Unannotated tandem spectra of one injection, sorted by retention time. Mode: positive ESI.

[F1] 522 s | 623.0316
623.0312(100), 558.0161(29), 540.0030(92), 477.9845(36), 475.9896(23), 455.9813(21), 415.9655(13), 413.9716(15),
393.9630(21), 331.9442(12)

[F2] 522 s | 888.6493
888.6515(100), 871.6548(5), 870.6367(10), 572.3383(6), 544.3075(5), 510.3879(25), 483.3629(6), 482.3556(25),
184.0520(17), 104.0766(39)

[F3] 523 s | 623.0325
623.0311(100), 558.0164(24), 541.0060(9), 540.0042(74), 477.9845(28), 475.9895(17), 455.9828(15), 415.9662(10),
413.9693(9), 393.9633(16)

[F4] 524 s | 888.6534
888.6471(100), 871.6431(6), 870.6394(4), 572.3456(5), 511.3917(10), 510.3896(23), 483.3586(6), 482.3591(19),
184.0528(16), 104.0766(33)

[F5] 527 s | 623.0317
623.0317(100), 558.0150(23), 541.0065(9), 540.0045(81), 477.9840(28), 475.9887(17), 455.9821(16), 415.9663(10),
413.9712(11), 393.9640(18)

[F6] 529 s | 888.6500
888.6531(100), 871.6536(7), 870.6537(9), 544.3113(6), 511.3912(12), 510.3906(21), 483.3574(8), 482.3550(19),
184.0523(18), 104.0762(46)

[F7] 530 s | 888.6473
888.6505(100), 702.6068(6), 572.3430(8), 511.3925(6), 510.3900(17), 483.3557(10), 482.3543(30), 284.8043(6),
184.0542(7), 104.0746(29)

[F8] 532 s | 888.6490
888.6469(100), 870.6371(17), 702.6162(12), 511.3884(12), 510.3941(20), 483.3636(6), 482.3616(21), 284.7983(9),
184.0523(23), 104.0755(39)

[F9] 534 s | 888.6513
888.6534(100), 871.6417(9), 870.6367(17), 701.6102(16), 511.3910(9), 510.3874(48), 482.3577(29), 284.7971(8),
184.0522(29), 104.0757(65)

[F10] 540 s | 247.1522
247.1516(5), 212.8650(5), 189.0928(5), 184.1840(5), 148.0625(32), 135.9416(5), 133.9339(6), 125.0584(8),
124.0588(100), 107.0315(14)

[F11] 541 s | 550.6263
550.6265(100), 437.1904(2), 423.1907(2), 299.3372(2), 298.3342(3), 293.1270(2), 282.2590(2), 184.8662(10),
179.0448(2), 123.0111(2)

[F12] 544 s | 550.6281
550.6271(100), 548.4316(2), 312.7511(2), 242.8334(2), 226.8676(2), 209.0559(2), 191.0455(2), 185.8696(2),
184.8668(4), 182.8724(2)

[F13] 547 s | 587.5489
587.5483(100), 585.4744(7), 346.7821(6), 329.1463(4), 325.2060(4), 284.8026(3), 245.1407(3), 184.9602(4),
184.8683(12), 96.0233(3)

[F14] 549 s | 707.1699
707.1704(100), 644.0142(1), 437.1924(1), 430.0848(1), 356.0655(1), 355.0591(1), 284.8007(2), 225.0421(1),
184.8685(1), 90.9440(1)

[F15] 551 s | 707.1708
707.1711(100), 705.3466(1), 644.0236(2), 447.7143(1), 446.7165(2), 339.1814(1), 336.9082(1), 284.7989(2),
184.8678(5), 109.0737(1)

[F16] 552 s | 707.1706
707.1711(100), 705.4814(4), 644.0123(6), 352.7933(2), 346.7814(2), 340.1884(2), 325.1156(2), 301.0631(2),
284.7991(6), 184.8709(5)

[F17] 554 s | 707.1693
707.1685(100), 705.4410(5), 645.0046(5), 644.0046(10), 459.3636(5), 446.7098(8), 438.1913(6), 284.8021(8),
193.0648(8), 184.8709(12)

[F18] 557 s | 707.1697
707.1709(100), 705.5248(6), 644.0043(10), 543.2184(6), 323.1390(7), 300.7826(5), 285.8008(6), 284.8091(6),
239.0733(5), 184.8676(24)

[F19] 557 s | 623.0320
623.0321(100), 558.0157(29), 541.0054(12), 540.0040(88), 477.9855(35), 475.9897(20), 455.9825(16), 415.9658(13),
413.9704(14), 393.9628(20)

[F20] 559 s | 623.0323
623.0316(100), 558.0159(24), 540.0040(79), 477.9848(30), 475.9897(15), 455.9820(14), 415.9654(11), 413.9708(11),
393.9637(16), 331.9431(9)

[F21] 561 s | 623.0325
623.0320(100), 558.0154(29), 540.0045(87), 477.9865(33), 475.9896(20), 455.9819(17), 415.9667(11), 413.9703(13),
393.9645(20), 331.9435(10)

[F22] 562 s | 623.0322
623.0308(100), 558.0150(29), 540.0038(84), 477.9849(31), 475.9893(17), 455.9845(20), 415.9673(12), 413.9695(12),
393.9629(21), 331.9431(12)

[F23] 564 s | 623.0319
623.0312(100), 558.0170(31), 541.0062(10), 540.0048(87), 477.9857(33), 475.9915(19), 455.9843(14), 415.9669(11),
413.9694(12), 393.9648(20)

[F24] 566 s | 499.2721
499.2711(100), 497.2817(6), 497.2349(3), 284.7987(6), 252.8600(3), 237.0934(3), 184.8689(11), 181.0624(3),
158.9403(4), 123.0134(5)

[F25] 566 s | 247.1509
165.0907(11), 148.0617(31), 125.0573(4), 124.0587(100), 118.9449(6), 117.9303(5), 107.0296(8), 65.9947(4)

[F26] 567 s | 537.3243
500.2777(13), 499.2735(71), 421.2238(16), 383.1704(8), 366.1621(22), 365.1597(100), 310.0981(15), 309.0936(69),
282.2657(19), 253.0271(62)

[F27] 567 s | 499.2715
499.2713(100), 497.4125(2), 497.2710(3), 284.8018(3), 253.0858(2), 252.8592(3), 184.8679(14), 179.0479(2),
163.0467(2), 162.8811(4)

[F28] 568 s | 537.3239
500.2783(15), 499.2704(83), 421.2273(23), 366.1628(12), 365.1602(100), 311.2825(12), 309.0938(99), 282.2651(42),
253.0269(52), 184.8686(18)

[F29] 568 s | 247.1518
189.0926(8), 165.0934(13), 148.0610(12), 125.0610(11), 124.0589(100), 83.0249(5)

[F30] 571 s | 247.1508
231.8723(4), 189.0954(4), 165.0907(13), 148.0625(15), 134.9455(4), 125.0647(3), 124.0586(100), 107.0295(10),
83.0276(3)

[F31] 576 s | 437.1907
437.1887(100), 435.2175(12), 420.2082(7), 321.1220(7), 267.1010(8), 239.0739(7), 184.8699(18), 181.0621(12),
151.1259(7), 95.0532(7)

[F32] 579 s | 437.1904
437.1889(100), 435.2281(12), 434.2864(11), 289.1672(8), 267.1080(8), 252.8580(8), 251.1118(9), 209.0602(12),
193.0650(9), 184.8697(17)

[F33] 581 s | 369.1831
367.1285(31), 252.8562(19), 237.0913(24), 185.8646(19), 184.8696(100), 181.0608(22), 179.0820(31), 179.0519(30),
163.0519(19), 123.0538(22)

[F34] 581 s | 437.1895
437.1898(100), 435.1967(16), 303.1499(7), 249.1326(7), 237.0958(11), 209.0580(7), 184.8657(16), 181.0618(8),
123.0122(8), 121.0372(9)

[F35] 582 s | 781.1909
781.1909(100), 779.4445(1), 778.5294(1), 737.6826(1), 373.0939(1), 358.0549(1), 355.0655(1), 299.0654(1),
284.8009(1), 184.8651(1)

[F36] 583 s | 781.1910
781.1912(100), 779.5012(2), 360.0163(1), 357.0588(2), 355.0566(2), 284.8058(2), 226.9353(1), 211.0763(1),
184.0508(1), 123.0129(2)

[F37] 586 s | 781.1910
781.1906(100), 779.5231(6), 777.5375(4), 437.1900(7), 295.1360(3), 284.7966(5), 251.1100(4), 237.0944(4),
216.9034(5), 184.8716(6)

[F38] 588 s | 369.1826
367.1998(77), 367.1736(61), 309.1224(33), 293.1201(33), 237.0953(29), 223.0806(37), 195.0798(52), 184.8671(84),
181.0640(36), 123.0138(100)

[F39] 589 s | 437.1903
437.1883(100), 435.1867(11), 377.1849(6), 303.1096(6), 277.1367(7), 267.1046(10), 237.0917(5), 209.0610(7),
184.8706(8), 107.9372(6)

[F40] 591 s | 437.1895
437.1878(100), 435.2938(6), 435.2202(12), 435.1845(6), 235.1128(11), 209.0564(9), 191.0465(6), 184.8693(15),
170.0045(6), 107.9383(6)

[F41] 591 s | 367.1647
367.1654(39), 365.1804(38), 337.1713(25), 308.1415(25), 307.1360(28), 209.0576(32), 185.8669(47), 184.8687(100),
137.0737(28), 123.0125(39)

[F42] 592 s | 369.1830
285.0025(61), 237.0930(78), 223.0785(84), 209.0643(40), 193.0609(72), 184.8678(100), 181.0600(67), 179.0465(42),
177.0701(48), 121.0323(61)

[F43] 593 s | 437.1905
437.1882(100), 435.2760(6), 435.2286(5), 435.1933(7), 377.1855(6), 305.1284(5), 263.1077(8), 237.0940(5),
235.1126(6), 184.8688(14)

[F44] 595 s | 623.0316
623.0318(100), 558.0151(27), 541.0037(11), 540.0049(86), 477.9838(36), 475.9902(23), 455.9835(15), 413.9712(14),
393.9624(22), 331.9438(12)

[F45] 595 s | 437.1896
437.1855(100), 435.2539(11), 435.2009(8), 347.1679(9), 253.1293(8), 209.0604(15), 193.0648(13), 184.8671(21),
181.0605(9), 123.0129(8)

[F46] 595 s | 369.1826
284.8109(43), 254.0911(61), 237.0956(43), 233.0940(50), 221.0926(61), 209.0565(48), 184.8681(100), 179.0448(42),
139.0496(49), 123.0136(91)

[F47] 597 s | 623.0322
623.0315(100), 558.0154(22), 541.0090(11), 540.0037(86), 477.9867(32), 475.9910(14), 455.9828(16), 415.9666(12),
413.9718(10), 393.9629(17)

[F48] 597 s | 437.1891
437.1880(100), 435.2399(7), 435.1961(9), 377.1831(6), 351.1707(5), 267.1080(8), 235.1116(7), 184.8679(12),
163.0475(7), 151.0478(6)

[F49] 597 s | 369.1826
367.1734(34), 309.1213(46), 295.1060(35), 293.1283(40), 237.0895(91), 235.1167(43), 184.8678(84), 181.0633(100),
137.0291(50), 123.0135(61)

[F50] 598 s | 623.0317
623.0315(100), 558.0142(31), 540.0038(87), 477.9871(33), 475.9909(17), 455.9833(15), 415.9672(10), 413.9701(16),
393.9626(19), 331.9441(10)

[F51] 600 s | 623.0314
623.0307(100), 558.0153(29), 541.0105(10), 540.0042(86), 477.9860(31), 475.9898(17), 455.9836(18), 415.9662(11),
413.9687(11), 393.9640(13)

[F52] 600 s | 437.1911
437.1888(100), 435.1941(6), 381.1835(5), 267.1043(6), 267.0706(7), 223.0782(5), 193.0620(6), 184.8679(9),
177.0738(7), 123.0120(8)

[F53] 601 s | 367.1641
365.1821(43), 365.1407(47), 279.1443(41), 237.0946(100), 223.0773(60), 193.0616(61), 184.8690(64), 179.0816(42),
179.0480(50), 123.0149(49)

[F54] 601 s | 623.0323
623.0314(100), 558.0170(28), 540.0049(86), 477.9857(33), 475.9899(19), 455.9814(18), 415.9667(10), 413.9702(12),
393.9643(21), 331.9436(14)

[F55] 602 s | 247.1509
228.2210(5), 212.8627(4), 187.0811(4), 149.0591(4), 148.0621(18), 136.9593(5), 135.9451(4), 125.0642(12),
124.0589(100), 108.0339(4)

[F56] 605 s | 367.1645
367.1673(58), 365.1863(59), 365.1334(32), 309.1150(38), 237.0924(85), 185.8711(32), 184.8689(100), 181.0597(64),
179.0447(52), 123.0145(46)

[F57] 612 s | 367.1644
365.1843(84), 365.1494(56), 307.1359(72), 293.1255(47), 237.0921(65), 235.1107(61), 223.0775(63), 221.0979(44),
184.8688(100), 123.0138(72)

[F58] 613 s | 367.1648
367.1654(100), 365.1834(97), 307.1425(44), 293.1239(39), 238.1017(36), 237.0993(49), 181.0244(41), 179.0842(59),
179.0456(45), 123.0113(49)

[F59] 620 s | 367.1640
367.1645(100), 365.1448(39), 309.1175(37), 307.1419(68), 237.0880(44), 223.0730(36), 209.0611(45), 181.0615(41),
151.0479(25), 123.0159(45)

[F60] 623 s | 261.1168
261.1163(100), 252.8900(5), 230.8539(5), 229.8825(5), 210.8642(11), 193.8628(8), 192.8525(7), 145.0753(5),
116.9311(10), 73.9170(7)

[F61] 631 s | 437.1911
437.1880(100), 435.2010(11), 295.1421(6), 237.0947(6), 235.0759(5), 209.0606(8), 193.0622(7), 181.0633(7),
179.0853(5), 177.0650(6)

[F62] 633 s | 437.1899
437.1893(100), 435.2223(10), 435.1699(5), 375.2042(5), 319.1388(5), 267.1071(8), 235.1130(7), 209.0618(10),
163.0495(8), 123.0127(6)

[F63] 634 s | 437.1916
437.1901(100), 435.2256(10), 435.2000(6), 325.1536(5), 293.1223(5), 237.0956(6), 235.1172(5), 209.0613(9),
204.0414(6), 197.0608(5)

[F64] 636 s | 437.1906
437.1884(100), 435.1958(8), 349.1548(7), 307.1407(5), 291.1093(5), 267.1017(6), 251.1086(6), 235.1148(7),
209.0588(7), 193.0629(10)

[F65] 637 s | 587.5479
587.5488(100), 585.5112(4), 585.4621(4), 585.3660(4), 584.5016(3), 279.1435(3), 237.0959(4), 204.0399(3),
181.0628(3), 132.9612(2)

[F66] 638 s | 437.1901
437.1893(100), 435.2284(9), 435.1953(9), 379.1716(5), 303.1134(5), 237.0951(5), 209.0599(6), 193.0654(10),
191.0448(5), 177.0672(7)

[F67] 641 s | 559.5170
559.5177(100), 557.4814(5), 391.2088(2), 239.0723(3), 237.0949(2), 211.0790(3), 197.0572(5), 195.0782(3),
158.9389(3), 123.0127(5)

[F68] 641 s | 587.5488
587.5472(100), 585.5127(5), 585.2889(3), 349.1886(2), 263.1122(2), 209.0598(3), 207.1140(2), 197.0584(2),
181.0592(2), 123.0130(4)

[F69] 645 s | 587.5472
587.5467(100), 585.5325(3), 585.4487(11), 585.3306(2), 267.1094(2), 265.0879(2), 237.0916(3), 216.9041(3),
184.9562(2), 137.0336(2)

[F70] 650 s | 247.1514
165.0928(13), 148.0608(36), 145.9295(5), 136.9562(12), 135.9438(5), 133.9386(9), 124.0591(100), 118.9404(6),
115.9355(5), 107.0297(9)

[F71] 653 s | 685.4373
685.4357(100), 683.6125(4), 683.3486(4), 627.5453(3), 437.1833(5), 237.0909(4), 209.0634(4), 197.0570(5),
181.0598(5), 158.9396(4)

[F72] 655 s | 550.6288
550.6268(100), 298.3359(5), 265.0901(2), 209.0603(2), 205.0637(3), 197.0598(2), 181.0621(2), 132.9602(2),
123.0130(3), 90.9413(2)

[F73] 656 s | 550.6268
550.6257(100), 547.3818(2), 547.3572(1), 323.1385(2), 298.3382(4), 279.1391(2), 207.0776(2), 205.0644(2),
163.0466(1), 123.0108(1)

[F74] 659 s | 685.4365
685.4360(100), 683.3414(1)

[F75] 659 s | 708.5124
664.4559(37), 663.4548(94), 609.3968(10), 608.3951(44), 607.3895(100), 552.3306(39), 551.3257(99), 496.2653(28),
495.2621(94), 439.1979(10)

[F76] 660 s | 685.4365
685.4367(100)

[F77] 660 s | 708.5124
665.4595(9), 664.4576(37), 663.4545(83), 608.3952(41), 607.3901(91), 552.3307(39), 551.3268(100), 496.2658(24),
495.2628(77), 439.1991(12)

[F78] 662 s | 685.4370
685.4366(100)

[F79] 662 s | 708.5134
665.4618(9), 664.4587(36), 663.4551(77), 608.3942(42), 607.3910(98), 552.3314(34), 551.3268(100), 496.2667(28),
495.2627(84), 439.1982(16)

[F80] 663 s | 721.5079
686.4440(5), 685.4370(100), 664.4589(4), 663.4536(8), 608.3951(4), 607.3901(11), 552.3314(4), 551.3273(13),
496.2665(3), 495.2616(10)

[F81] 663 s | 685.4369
685.4368(100)

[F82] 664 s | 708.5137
664.4575(36), 663.4543(72), 609.3970(11), 608.3934(37), 607.3903(100), 552.3296(35), 551.3266(98), 496.2657(27),
495.2621(89), 439.1989(15)

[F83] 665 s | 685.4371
685.4369(100)

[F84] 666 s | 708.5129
665.4625(9), 664.4570(30), 663.4540(66), 608.3939(39), 607.3903(100), 552.3294(33), 551.3257(93), 496.2649(25),
495.2625(83), 439.1984(14)

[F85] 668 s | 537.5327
537.5328(3), 300.2997(4), 299.2930(22), 283.2701(20), 282.2664(100), 281.2822(14)

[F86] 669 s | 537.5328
300.2987(3), 299.2934(21), 284.2749(4), 283.2688(23), 282.2660(100), 281.2821(15)

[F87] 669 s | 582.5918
538.5340(6), 537.5345(15), 300.2981(7), 299.2933(50), 284.2710(3), 283.2694(22), 282.2660(100), 281.2814(31)

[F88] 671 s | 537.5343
537.5391(4), 300.2962(4), 299.2937(19), 283.2694(22), 282.2663(100), 281.2828(13), 237.0936(3)

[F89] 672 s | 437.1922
437.1897(100), 321.1192(6), 303.1065(9), 295.1395(10), 267.1071(6), 235.1145(7), 209.0602(7), 191.0459(7),
181.0622(8), 121.0352(7)

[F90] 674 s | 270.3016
270.3020(100), 268.2508(3), 254.2303(3), 226.2361(8), 204.0428(6), 203.0551(3), 187.2028(4), 186.2003(44),
184.1854(4), 159.0135(3)

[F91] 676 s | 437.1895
437.1873(100), 435.2244(7), 369.2013(4), 265.0894(4), 251.1062(5), 237.0948(5), 223.0763(6), 209.0608(12),
204.0421(5), 123.0140(5)

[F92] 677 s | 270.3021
270.3032(100), 226.2356(11), 204.0429(5), 187.2050(7), 186.2004(33), 184.1865(4), 136.0193(3), 132.9637(2),
102.0971(3), 70.0266(2)

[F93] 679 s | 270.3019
270.3012(100), 254.2407(2), 227.2398(5), 226.2366(11), 204.0443(7), 187.2032(6), 186.2010(37), 184.1848(4),
158.1639(2), 148.0606(3)

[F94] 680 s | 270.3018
270.3010(100), 268.2511(2), 254.2364(2), 230.1197(3), 227.2453(2), 226.2354(9), 213.0943(2), 204.0431(4),
186.2015(39), 184.1840(2)

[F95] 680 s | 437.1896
437.1897(100), 435.2198(6), 349.1859(4), 323.1309(4), 303.1058(6), 267.1075(4), 237.0946(5), 233.0984(4),
181.0616(4), 123.0135(9)

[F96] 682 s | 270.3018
270.3024(100), 230.1237(4), 227.2356(5), 226.2369(15), 204.0411(7), 187.2039(5), 186.2006(35), 184.1815(4),
102.0970(4), 83.0541(4)

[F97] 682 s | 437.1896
437.1864(100), 435.2305(14), 277.1277(5), 267.1071(7), 265.0890(5), 245.1026(5), 237.0947(6), 209.0591(6),
193.0640(5), 184.8665(4)

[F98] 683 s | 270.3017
270.3011(100), 227.2392(3), 226.2362(17), 204.0412(6), 203.0446(3), 187.2056(6), 186.2011(46), 184.1851(6),
133.9540(2), 102.0965(3)

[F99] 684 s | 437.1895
437.1886(100), 435.1900(6), 369.1953(4), 349.1528(5), 231.0445(5), 219.0823(5), 209.0586(5), 179.0435(5),
163.0489(4), 123.0124(4)

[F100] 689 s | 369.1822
367.1912(55), 367.1648(57), 367.1277(48), 309.1554(50), 237.0975(63), 184.8708(44), 183.0421(46), 181.0639(73),
179.0853(62), 123.0146(100)

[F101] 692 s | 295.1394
293.1234(9), 255.2703(14), 254.2673(28), 238.1059(5), 237.0955(20), 235.0762(10), 195.0814(7), 179.0469(16),
158.9403(18), 90.9440(100)

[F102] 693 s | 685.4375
685.4369(100), 683.6274(5), 237.0959(2), 231.0429(2), 226.9339(4), 204.0425(2), 197.0589(2), 184.9623(3),
181.0633(3), 123.0133(2)

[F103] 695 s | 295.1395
293.1216(14), 255.2743(13), 254.2686(33), 237.0940(23), 235.0772(18), 195.0783(14), 186.2020(10), 183.0413(10),
158.9406(27), 90.9438(100)

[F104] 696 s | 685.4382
685.4359(100), 683.6210(4), 683.3752(2), 437.1894(2), 369.1801(2), 277.0917(2), 237.0952(2), 226.9355(2),
197.0596(2), 158.9430(2)

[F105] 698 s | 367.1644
365.1855(69), 365.1514(65), 309.1534(37), 299.1035(39), 251.1100(33), 237.0929(66), 193.0687(37), 179.0460(62),
123.0130(100), 113.0386(33)

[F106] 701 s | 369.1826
367.1689(41), 309.1573(34), 295.1385(33), 266.0996(34), 237.0914(100), 183.0405(32), 181.0630(63), 179.0463(37),
162.9738(47), 123.0156(64)

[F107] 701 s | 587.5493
587.5483(100), 585.5300(17), 585.4441(2), 585.3504(2), 315.1855(2), 216.9053(3), 205.0250(2), 191.0110(2),
158.9391(4), 123.0145(2)

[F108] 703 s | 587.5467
587.5485(100), 585.5287(16), 585.3242(2), 585.2769(2), 315.1818(3), 295.1347(2), 226.9334(3), 209.0627(1),
197.0591(2), 123.0131(2)

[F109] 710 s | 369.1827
367.1693(100), 309.1546(63), 281.0924(57), 251.1136(52), 237.0938(75), 231.0462(57), 181.0683(61), 179.0845(68),
132.9566(52), 123.0146(97)

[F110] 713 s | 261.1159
261.1166(100), 246.9012(5), 228.8738(10), 178.0975(6), 161.0717(6), 138.0785(7)

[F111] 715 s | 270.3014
270.3018(100), 230.1186(3), 227.2471(2), 226.2344(17), 204.0408(7), 187.2057(3), 186.2004(36), 134.9769(4),
132.9624(3), 100.0818(3)

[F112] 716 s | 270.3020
270.3019(100), 254.2310(3), 226.2348(11), 204.0432(3), 187.2071(5), 186.2014(36), 184.1866(2), 158.1659(3),
114.1016(2), 102.0974(6)

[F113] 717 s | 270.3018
270.3015(100), 230.1211(3), 226.2360(14), 204.0416(5), 187.2039(5), 186.2011(34), 184.1843(4), 97.0689(3),
85.0669(2), 83.0507(4)

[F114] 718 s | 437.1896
437.1893(100), 435.2379(11), 435.1848(6), 434.2788(6), 251.0762(9), 235.1150(7), 233.0963(6), 209.0587(7),
193.0636(6), 163.0494(6)

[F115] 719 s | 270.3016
270.3016(100), 237.0895(1), 226.2375(10), 204.0442(4), 187.2018(2), 186.2004(22), 184.1808(2), 102.0956(2),
86.0631(2)

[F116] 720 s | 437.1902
437.1876(100), 435.2936(5), 435.2620(5), 435.1974(9), 303.0673(6), 235.1179(5), 223.0758(9), 205.0655(5),
124.9895(5), 123.0120(5)

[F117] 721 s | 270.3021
270.3021(100), 227.2385(9), 226.2365(9), 204.0438(4), 187.2020(2), 186.2009(49), 184.1879(2), 134.9781(2),
109.0712(3), 102.0971(4)

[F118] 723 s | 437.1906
437.1888(100), 435.1890(7), 375.1661(5), 301.1312(7), 249.0934(5), 223.0742(8), 209.0617(6), 204.0418(8),
181.0648(7), 123.0137(12)

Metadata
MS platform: maXis
Sample: run type: standard; method: C18 reverse phase, ESI positive, maXis; extract: dichloromethane-methanol (1:1); material: cembrane diterpene reference compounds
Dataset: Sarcophyton coral samples from Palau
